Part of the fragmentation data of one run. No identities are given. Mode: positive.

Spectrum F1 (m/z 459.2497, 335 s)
| 333.236 | 100 |,
| 259.205 | 35 |,
| 412.142 | 27 |,
| 334.240 | 25 |,
| 211.028 | 16 |,
| 412.983 | 16 |,
| 351.059 | 15 |,
| 187.141 | 15 |,
| 215.178 | 15 |,
| 371.129 | 14 |

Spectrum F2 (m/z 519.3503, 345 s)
| 519.349 | 100 |,
| 143.085 | 11 |,
| 517.335 | 10 |,
| 255.091 | 8 |,
| 379.838 | 8 |,
| 428.291 | 8 |,
| 507.497 | 8 |,
| 350.167 | 7 |,
| 507.079 | 7 |,
| 135.078 | 6 |

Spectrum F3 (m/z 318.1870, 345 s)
| 269.139 | 100 |,
| 209.117 | 62 |,
| 181.123 | 40 |,
| 241.143 | 39 |,
| 163.074 | 28 |,
| 107.082 | 25 |,
| 210.120 | 17 |,
| 242.141 | 17 |,
| 135.080 | 16 |,
| 293.886 | 14 |

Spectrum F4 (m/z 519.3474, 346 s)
| 519.347 | 100 |,
| 508.494 | 16 |,
| 188.102 | 12 |,
| 429.499 | 10 |,
| 311.066 | 9 |,
| 341.214 | 9 |,
| 278.001 | 8 |,
| 517.277 | 8 |,
| 365.174 | 8 |,
| 351.028 | 6 |

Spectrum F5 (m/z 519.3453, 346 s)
| 519.348 | 100 |,
| 323.140 | 18 |,
| 442.011 | 12 |,
| 517.340 | 12 |,
| 499.283 | 8 |,
| 507.503 | 8 |,
| 347.880 | 7 |,
| 447.035 | 7 |,
| 517.283 | 7 |,
| 367.185 | 7 |

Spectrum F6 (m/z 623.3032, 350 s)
| 323.146 | 100 |,
| 621.417 | 64 |,
| 324.153 | 18 |,
| 325.153 | 11 |,
| 197.012 | 3 |

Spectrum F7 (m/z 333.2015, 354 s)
| 333.202 | 100 |,
| 105.031 | 12 |,
| 323.153 | 11 |,
| 305.090 | 8 |,
| 163.058 | 7 |,
| 213.040 | 7 |,
| 181.054 | 7 |,
| 331.201 | 7 |,
| 261.093 | 6 |,
| 293.216 | 6 |

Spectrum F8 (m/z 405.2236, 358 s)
| 405.223 | 100 |,
| 354.071 | 7 |,
| 147.038 | 7 |,
| 229.079 | 7 |,
| 233.058 | 7 |,
| 317.022 | 6 |,
| 333.061 | 5 |,
| 199.150 | 5 |,
| 390.080 | 5 |,
| 139.112 | 5 |

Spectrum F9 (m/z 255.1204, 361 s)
| 226.028 | 100 |,
| 195.102 | 98 |,
| 167.103 | 52 |,
| 149.062 | 41 |,
| 153.089 | 38 |,
| 201.011 | 34 |,
| 233.066 | 31 |,
| 123.079 | 30 |,
| 221.088 | 30 |,
| 154.942 | 27 |

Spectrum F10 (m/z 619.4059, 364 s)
| 619.400 | 100 |,
| 406.048 | 11 |,
| 209.085 | 10 |,
| 398.184 | 10 |,
| 365.131 | 9 |,
| 367.906 | 8 |,
| 434.021 | 8 |,
| 283.951 | 8 |,
| 341.053 | 8 |,
| 588.436 | 8 |

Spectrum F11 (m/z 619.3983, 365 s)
| 619.402 | 100 |,
| 530.936 | 8 |,
| 512.118 | 6 |,
| 383.767 | 6 |,
| 401.048 | 6 |,
| 466.198 | 6 |,
| 212.070 | 6 |,
| 412.452 | 5 |,
| 442.283 | 5 |,
| 549.950 | 5 |

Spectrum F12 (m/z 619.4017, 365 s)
| 619.399 | 100 |,
| 617.381 | 8 |,
| 147.066 | 6 |,
| 556.653 | 5 |,
| 448.896 | 5 |,
| 205.115 | 5 |,
| 516.047 | 4 |,
| 399.155 | 4 |,
| 107.084 | 4 |,
| 231.172 | 4 |

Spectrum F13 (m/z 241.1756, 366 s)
| 81.030 | 100 |,
| 139.072 | 43 |,
| 153.087 | 21 |,
| 105.029 | 9 |,
| 118.940 | 9 |,
| 172.944 | 8 |,
| 191.034 | 8 |,
| 153.108 | 8 |,
| 158.968 | 7 |,
| 215.086 | 6 |

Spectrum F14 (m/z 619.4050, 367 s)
| 619.407 | 100 |,
| 375.048 | 14 |,
| 473.326 | 13 |,
| 526.582 | 12 |,
| 352.089 | 12 |,
| 252.186 | 11 |,
| 265.010 | 11 |,
| 277.105 | 11 |,
| 475.176 | 10 |,
| 82.041 | 10 |

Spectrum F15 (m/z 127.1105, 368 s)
| 95.084 | 100 |,
| 127.109 | 76 |,
| 84.958 | 11 |,
| 112.973 | 9 |,
| 85.041 | 7 |

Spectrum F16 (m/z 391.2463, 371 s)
| 391.247 | 100 |,
| 389.121 | 32 |,
| 359.083 | 18 |,
| 323.146 | 7 |,
| 285.116 | 7 |,
| 222.142 | 6 |,
| 265.099 | 6 |,
| 301.027 | 6 |,
| 340.061 | 6 |,
| 353.205 | 5 |

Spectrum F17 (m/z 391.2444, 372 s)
| 391.244 | 100 |,
| 389.122 | 20 |,
| 374.094 | 9 |,
| 359.088 | 8 |,
| 95.083 | 6 |,
| 215.022 | 5 |,
| 331.076 | 5 |,
| 341.059 | 5 |,
| 287.114 | 5 |,
| 325.013 | 5 |

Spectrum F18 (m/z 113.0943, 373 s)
| 113.094 | 100 |,
| 95.085 | 16 |,
| 96.093 | 12 |,
| 98.015 | 7 |,
| 95.045 | 6 |,
| 90.933 | 3 |

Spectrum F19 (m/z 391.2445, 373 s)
| 391.246 | 100 |,
| 389.121 | 23 |,
| 359.073 | 22 |,
| 165.063 | 8 |,
| 316.057 | 8 |,
| 339.081 | 8 |,
| 306.970 | 8 |,
| 147.077 | 7 |,
| 358.064 | 7 |,
| 360.075 | 7 |

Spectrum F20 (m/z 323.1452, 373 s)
| 323.146 | 100 |,
| 295.108 | 10 |,
| 217.004 | 9 |,
| 237.062 | 8 |,
| 240.098 | 8 |,
| 190.906 | 5 |

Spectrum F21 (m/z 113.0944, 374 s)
| 113.095 | 100 |,
| 107.010 | 11 |,
| 95.084 | 5 |

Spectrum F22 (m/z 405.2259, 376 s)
| 405.225 | 100 |,
| 387.202 | 13 |,
| 384.077 | 12 |,
| 369.205 | 11 |,
| 370.243 | 10 |,
| 347.116 | 10 |,
| 393.826 | 10 |,
| 389.039 | 8 |,
| 395.051 | 8 |,
| 293.225 | 8 |

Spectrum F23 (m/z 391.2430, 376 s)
| 391.247 | 100 |,
| 331.080 | 29 |,
| 389.119 | 25 |,
| 288.072 | 16 |,
| 330.066 | 15 |,
| 105.029 | 12 |,
| 118.034 | 11 |,
| 332.080 | 9 |,
| 89.018 | 9 |,
| 251.135 | 8 |

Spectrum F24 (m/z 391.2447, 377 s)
| 391.247 | 100 |,
| 389.117 | 33 |,
| 233.109 | 19 |,
| 237.063 | 18 |,
| 359.076 | 16 |,
| 152.935 | 14 |,
| 156.035 | 12 |,
| 371.026 | 12 |,
| 175.105 | 12 |,
| 268.938 | 12 |

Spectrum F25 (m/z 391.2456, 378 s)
| 391.243 | 100 |,
| 389.121 | 21 |,
| 359.067 | 6 |,
| 383.053 | 5 |,
| 356.087 | 4 |,
| 364.207 | 4 |,
| 380.127 | 4 |,
| 251.132 | 4 |,
| 342.191 | 4 |,
| 237.229 | 3 |

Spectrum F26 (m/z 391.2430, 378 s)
| 391.248 | 100 |,
| 389.122 | 36 |,
| 356.092 | 15 |,
| 324.904 | 15 |,
| 227.094 | 12 |,
| 389.081 | 12 |,
| 238.054 | 11 |,
| 331.074 | 11 |,
| 317.023 | 11 |,
| 147.044 | 10 |

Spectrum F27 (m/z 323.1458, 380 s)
| 323.147 | 100 |,
| 128.986 | 12 |,
| 277.159 | 9 |,
| 240.971 | 9 |,
| 219.051 | 8 |,
| 270.073 | 7 |,
| 261.008 | 6 |,
| 262.225 | 5 |

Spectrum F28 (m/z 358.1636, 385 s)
| 358.165 | 100 |,
| 277.143 | 18 |,
| 293.055 | 18 |,
| 202.101 | 15 |,
| 277.077 | 14 |,
| 343.119 | 14 |,
| 193.001 | 12 |,
| 235.036 | 12 |,
| 339.102 | 12 |,
| 232.987 | 11 |

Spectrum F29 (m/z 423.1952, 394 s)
| 423.201 | 100 |,
| 214.976 | 11 |,
| 381.192 | 9 |,
| 399.189 | 9 |,
| 219.094 | 7 |,
| 410.159 | 7 |,
| 310.913 | 6 |,
| 322.100 | 6 |

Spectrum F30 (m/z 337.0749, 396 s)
| 337.076 | 100 |,
| 208.987 | 12 |,
| 260.967 | 8 |,
| 312.118 | 7 |,
| 299.059 | 7 |,
| 145.047 | 6 |,
| 159.047 | 5 |,
| 227.066 | 4 |,
| 222.945 | 4 |

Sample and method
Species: Citrus sinensis
Acquired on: maXis 4G
Sample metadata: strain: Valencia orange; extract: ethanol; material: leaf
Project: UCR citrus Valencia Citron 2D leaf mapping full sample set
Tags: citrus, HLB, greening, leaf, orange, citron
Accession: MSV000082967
